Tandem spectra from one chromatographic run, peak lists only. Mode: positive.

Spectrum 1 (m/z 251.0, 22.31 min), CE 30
62.8: 62, 62.9: 43, 65.3: 47, 65.4: 44, 65.4: 45, 65.4: 45, 66.2: 43, 68.1: 49, 73.9: 49, 74.0: 49, 77.3: 45, 84.5: 62, 84.6: 43, 84.9: 53, 106.2: 51, 138.1: 50, 174.6: 48, 181.1: 48, 196.1: 49, 224.5: 100, 224.6: 89

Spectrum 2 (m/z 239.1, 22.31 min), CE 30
52.1: 14, 58.9: 14, 60.0: 15, 60.1: 15, 61.4: 15, 66.3: 14, 66.7: 21, 68.3: 17, 71.0: 20, 71.1: 18, 77.5: 15, 78.4: 16, 92.5: 16, 102.1: 16, 139.4: 17, 169.0: 18, 221.9: 100

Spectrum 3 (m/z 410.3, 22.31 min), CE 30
56.0: 26, 62.9: 33, 63.0: 27, 63.0: 27, 64.9: 26, 65.5: 33, 65.5: 31, 66.6: 28, 66.8: 26, 68.1: 31, 162.7: 28, 278.9: 32, 284.0: 30, 301.5: 100, 312.8: 33, 405.6: 35

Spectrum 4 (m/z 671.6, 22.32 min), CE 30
62.4: 51, 62.9: 72, 65.3: 68, 65.4: 55, 65.5: 66, 68.1: 60, 68.2: 58, 77.3: 64, 116.2: 56, 119.9: 60, 147.6: 63, 162.5: 58, 167.5: 60, 218.5: 55, 261.6: 60, 301.5: 100, 349.5: 67

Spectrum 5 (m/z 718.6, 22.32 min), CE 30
59.7: 35, 60.4: 30, 60.5: 36, 62.9: 31, 62.9: 34, 65.3: 37, 65.4: 32, 65.9: 31, 68.1: 42, 68.1: 43, 68.1: 39, 70.9: 40, 71.0: 35, 74.0: 35, 78.3: 33, 82.8: 33, 96.9: 31, 214.9: 38, 225.3: 100, 230.2: 36, 301.0: 45, 554.7: 35

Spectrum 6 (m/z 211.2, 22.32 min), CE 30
51.2: 68, 53.9: 69, 56.7: 73, 59.9: 77, 63.5: 77, 64.7: 81, 66.0: 100, 73.8: 91, 74.7: 95, 81.5: 100, 90.4: 73, 93.6: 71, 110.1: 78, 117.1: 85, 128.2: 76, 144.4: 74, 165.1: 83, 200.2: 95, 206.1: 93

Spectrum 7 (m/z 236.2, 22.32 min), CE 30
56.0: 26, 59.3: 24, 63.0: 27, 65.4: 22, 68.2: 36, 71.0: 23, 74.1: 25, 74.1: 28, 84.6: 28, 87.9: 24, 88.0: 25, 101.0: 28, 117.3: 24, 150.5: 30, 171.5: 23, 185.0: 24, 188.8: 27, 199.7: 24, 222.1: 24, 223.3: 100

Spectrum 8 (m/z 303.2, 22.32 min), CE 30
51.1: 46, 51.2: 50, 62.9: 44, 63.3: 45, 65.3: 51, 65.4: 48, 65.5: 63, 66.7: 53, 68.1: 52, 68.1: 61, 68.1: 58, 86.8: 52, 87.8: 46, 88.6: 52, 97.6: 53, 141.5: 50, 151.2: 52, 160.6: 54, 181.8: 53, 192.5: 49, 208.9: 47, 228.0: 56, 235.8: 47, 284.2: 57, 301.5: 100

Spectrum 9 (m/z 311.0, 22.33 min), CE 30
50.0: 37, 58.8: 33, 61.1: 40, 61.6: 40, 63.4: 37, 63.5: 40, 63.5: 34, 63.5: 39, 63.6: 33, 66.1: 44, 68.8: 37, 69.7: 38, 74.8: 35, 81.5: 33, 81.9: 33, 109.0: 36, 124.7: 37, 126.3: 36, 171.1: 35, 174.6: 40, 188.7: 39, 223.1: 100, 223.1: 80, 230.2: 39, 234.7: 32, 235.0: 38, 306.9: 34

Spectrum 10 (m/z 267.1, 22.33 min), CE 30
52.0: 47, 56.5: 32, 58.7: 33, 59.4: 32, 60.9: 36, 63.0: 32, 68.3: 39, 68.4: 35, 71.2: 36, 84.7: 36, 92.9: 40, 101.8: 36, 139.8: 37, 141.3: 38, 189.7: 39, 218.3: 41, 223.2: 100

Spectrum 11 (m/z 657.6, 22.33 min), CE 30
50.0: 46, 62.9: 49, 62.9: 48, 62.9: 56, 63.0: 53, 65.6: 50, 68.2: 64, 68.2: 66, 71.0: 54, 74.0: 50, 80.7: 54, 81.8: 53, 82.0: 48, 84.0: 49, 85.9: 49, 88.9: 49, 107.6: 57, 117.7: 58, 117.9: 53, 121.1: 56, 154.3: 51, 174.7: 57, 183.7: 47, 244.0: 49, 265.9: 54, 267.3: 62, 279.4: 49, 301.5: 100, 343.6: 51, 423.6: 48, 513.9: 48, 548.4: 50, 553.1: 48, 644.9: 45

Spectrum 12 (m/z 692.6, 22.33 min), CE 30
53.5: 26, 53.6: 26, 62.1: 27, 62.9: 37, 62.9: 28, 63.0: 28, 65.2: 25, 65.5: 26, 68.0: 35, 68.1: 35, 77.4: 37, 87.3: 31, 116.4: 32, 126.0: 33, 126.2: 33, 149.6: 30, 174.7: 30, 185.0: 30, 186.0: 31, 201.5: 31, 224.4: 100, 255.8: 32, 420.2: 30, 523.2: 35

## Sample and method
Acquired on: Thermo Q Exactive HF-X Orbitrap
Preparation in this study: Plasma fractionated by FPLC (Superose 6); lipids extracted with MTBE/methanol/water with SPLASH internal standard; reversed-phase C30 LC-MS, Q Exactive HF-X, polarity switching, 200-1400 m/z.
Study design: Lipidomics of plasma lipoprotein fractions separated by size exclusion chromatography from transgenic mice carrying human PNPLA3 I148M or wild-type PNPLA3. The aim is to compare triglyceride abundance across VLDL fractions to assess VLDL secretion differences.
Sample: method: reversed phase C30, polarity switching; run type: pooled QC; sec fraction: QC Pool; material: Blood (plasma)
Data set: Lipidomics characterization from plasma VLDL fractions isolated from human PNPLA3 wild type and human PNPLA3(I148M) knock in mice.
